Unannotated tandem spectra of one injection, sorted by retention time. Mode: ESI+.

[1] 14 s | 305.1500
106.951 = 93, 122.924 = 756, 124.937 = 96, 142.948 = 201, 151.951 = 62,
153.950 = 79, 169.986 = 999, 191.077 = 255, 237.069 = 300, 286.990 = 77

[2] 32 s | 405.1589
60.081 = 87, 127.032 = 651, 158.060 = 618, 176.070 = 968, 236.059 = 54,
242.269 = 61, 302.096 = 678, 303.101 = 70, 361.169 = 999, 362.171 = 118

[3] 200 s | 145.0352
62.929 = 48, 84.960 = 121, 97.007 = 64, 103.955 = 37, 120.965 = 58,
121.966 = 308, 122.019 = 999, 126.955 = 41

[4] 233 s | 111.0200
69.934 = 276, 70.942 = 308, 70.958 = 799, 87.004 = 365, 88.004 = 999,
88.952 = 98, 88.968 = 264, 89.002 = 147, 97.009 = 400, 98.007 = 124

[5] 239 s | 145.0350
62.929 = 53, 84.960 = 109, 97.007 = 90, 103.955 = 35, 120.965 = 45,
121.966 = 332, 122.019 = 999

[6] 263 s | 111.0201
55.935 = 95, 69.934 = 255, 70.942 = 297, 70.958 = 715, 87.004 = 530,
88.004 = 999, 88.952 = 115, 88.968 = 258, 89.002 = 166, 97.009 = 518

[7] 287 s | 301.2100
81.070 = 360, 83.086 = 321, 117.070 = 406, 131.085 = 520, 147.080 = 466,
171.116 = 373, 199.113 = 886, 237.908 = 999, 255.881 = 337, 283.205 = 469

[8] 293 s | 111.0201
69.934 = 107, 70.942 = 369, 70.958 = 375, 77.999 = 222, 87.004 = 999,
88.004 = 579, 88.952 = 125, 88.968 = 120, 96.009 = 124, 97.009 = 270

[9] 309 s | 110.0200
72.937 = 30, 77.999 = 157, 87.004 = 999, 88.004 = 125, 96.009 = 74,
97.009 = 73

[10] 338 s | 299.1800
92.010 = 29, 180.889 = 41, 197.891 = 121, 215.901 = 145, 235.869 = 61,
253.177 = 145, 253.880 = 195, 299.182 = 999

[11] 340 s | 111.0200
70.942 = 189, 70.958 = 160, 77.999 = 120, 87.004 = 999, 88.004 = 402,
88.952 = 73, 88.968 = 59, 89.002 = 77, 96.009 = 54, 97.009 = 177

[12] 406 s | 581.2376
58.011 = 46, 83.096 = 44, 86.096 = 117, 136.114 = 51, 184.073 = 999,
185.076 = 77, 221.915 = 50, 271.938 = 127, 273.979 = 225

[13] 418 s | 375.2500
326.341 = 85, 375.251 = 999

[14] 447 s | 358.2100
171.054 = 32, 317.179 = 999, 318.182 = 182, 335.189 = 168

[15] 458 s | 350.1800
55.935 = 61, 72.937 = 101, 90.948 = 58, 199.823 = 39, 305.120 = 171,
307.134 = 556, 308.140 = 90, 309.150 = 999, 310.154 = 66, 327.161 = 797

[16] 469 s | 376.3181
331.135 = 96, 333.150 = 230, 335.166 = 999, 336.169 = 215, 351.161 = 33,
376.318 = 178

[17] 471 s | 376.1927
72.937 = 34, 90.948 = 30, 331.136 = 53, 333.150 = 197, 334.163 = 82,
335.166 = 999, 336.169 = 100

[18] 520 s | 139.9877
57.935 = 165, 72.937 = 35, 74.097 = 59, 98.961 = 90, 116.972 = 999,
139.988 = 41

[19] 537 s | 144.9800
62.929 = 195, 103.955 = 129, 121.966 = 999, 144.982 = 37

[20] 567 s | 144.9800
62.929 = 195, 103.955 = 136, 121.966 = 999, 144.982 = 45

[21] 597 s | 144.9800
62.929 = 188, 103.955 = 106, 121.966 = 999, 144.982 = 46

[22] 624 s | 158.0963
90.977 = 246, 117.959 = 47, 128.838 = 40, 158.096 = 999

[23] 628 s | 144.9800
62.929 = 207, 103.955 = 119, 121.966 = 999, 144.982 = 38

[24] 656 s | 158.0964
75.908 = 42, 90.977 = 439, 158.096 = 999

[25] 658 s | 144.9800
62.929 = 195, 103.955 = 122, 121.966 = 999, 144.982 = 53

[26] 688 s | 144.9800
62.929 = 201, 103.955 = 113, 121.966 = 999, 144.982 = 41

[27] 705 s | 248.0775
124.087 = 438, 125.090 = 37, 136.062 = 999, 248.078 = 229

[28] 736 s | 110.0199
68.963 = 38, 69.934 = 165, 70.942 = 30, 72.937 = 45, 77.999 = 136,
87.004 = 999, 88.004 = 57, 90.948 = 32, 96.009 = 83

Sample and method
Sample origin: Mus musculus
MS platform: Q Exactive
This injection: method: C18 reverse phase, positive ESI, Q Exactive; material: uterine cervix; sex: female; extract: methanol-water (1:1)
Dataset: ABX 3D Mouse Plates 17-21
